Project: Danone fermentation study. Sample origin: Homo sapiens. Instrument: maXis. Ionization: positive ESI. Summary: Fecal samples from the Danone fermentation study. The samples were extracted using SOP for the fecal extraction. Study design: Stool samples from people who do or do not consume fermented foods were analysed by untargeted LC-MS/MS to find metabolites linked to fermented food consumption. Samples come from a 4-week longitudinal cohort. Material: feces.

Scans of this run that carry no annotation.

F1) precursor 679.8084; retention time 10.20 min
m/z,Intensity
87.0435,6
99.0810,4
117.0909,4
157.1229,4
337.1046,49
338.1083,9
365.1356,100
366.1405,18
447.2973,4
676.7910,17
677.1232,13
677.4091,12
677.4436,14
677.8026,4

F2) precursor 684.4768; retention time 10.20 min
m/z,Intensity
101.0946,52
117.0914,100
186.1256,78
233.1747,54
267.1779,77
285.8531,49
366.1346,58
367.1406,50
447.2926,78
467.3085,58
467.8159,54
505.3406,49
621.4177,86
679.4688,83

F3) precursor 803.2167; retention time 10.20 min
m/z,Intensity
87.0447,17
99.0798,14
117.0897,18
157.1242,6
203.1241,9
363.9182,6
667.7868,7
783.5410,13
799.5692,12
800.5530,35
800.8836,18
801.2308,31
801.5715,31
803.2194,100

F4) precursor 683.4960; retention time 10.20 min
m/z,Intensity
87.0446,36
117.0906,54
267.1755,49
325.2207,39
337.1053,45
338.1074,41
365.1355,63
366.1389,100
438.2863,37
447.2961,30
467.3067,41
496.3302,32
679.4639,31
680.4658,31

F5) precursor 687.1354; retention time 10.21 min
m/z,Intensity
81.0313,3
117.0904,4
186.1218,3
244.1653,2
267.1794,3
305.8697,3
438.2880,3
679.4619,3
684.4617,3
684.8126,4
685.1461,7
685.4351,10
685.4816,6
687.1352,100

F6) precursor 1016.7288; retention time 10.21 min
m/z,Intensity
87.0446,31
563.3683,18
621.4178,18
679.4600,40
680.4625,16
737.4962,30
795.5425,25
853.5858,24
911.6165,16
969.6641,16
994.6717,35
995.1906,18
1015.2038,48
1016.7211,100

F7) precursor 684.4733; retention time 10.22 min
m/z,Intensity
81.0320,83
99.0815,69
117.0906,62
175.1329,56
186.1247,67
215.1467,68
247.8264,57
267.1741,96
305.8718,83
325.2202,57
389.2498,63
447.2906,59
505.3365,100
679.4633,95

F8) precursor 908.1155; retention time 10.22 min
m/z,Intensity
87.0436,11
99.0774,8
365.1513,7
686.7954,7
863.5745,6
884.6055,13
885.1194,10
903.6074,9
904.6237,9
905.1428,33
905.6606,22
905.9734,8
906.1516,12
908.1177,100

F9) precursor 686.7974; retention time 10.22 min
m/z,Intensity
81.0302,3
87.0435,3
117.0896,5
175.1299,3
186.1222,3
215.1436,3
267.1745,4
496.3233,3
505.3291,3
679.4655,5
684.4636,3
684.8043,4
685.1423,6
686.7983,100

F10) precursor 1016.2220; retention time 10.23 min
m/z,Intensity
87.0421,17
99.0806,20
117.0909,14
157.1034,13
175.1306,12
447.2810,12
505.3283,18
737.5062,15
795.5443,13
796.5323,10
853.5759,15
969.6672,12
995.1711,12
1016.2203,100

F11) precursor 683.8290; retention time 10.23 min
m/z,Intensity
117.0899,70
186.1246,54
267.1740,57
273.1844,53
305.8675,59
365.1349,58
366.1379,52
380.2438,46
438.2868,48
447.2950,69
467.3068,44
505.3270,52
621.4117,53
679.4597,100

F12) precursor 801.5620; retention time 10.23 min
m/z,Intensity
81.0300,42
87.0430,58
117.0924,28
200.1300,29
215.1419,28
255.1614,29
438.2902,28
525.3470,38
784.1953,26
795.5381,25
796.5536,30
798.8843,39
799.5514,37
801.5632,100
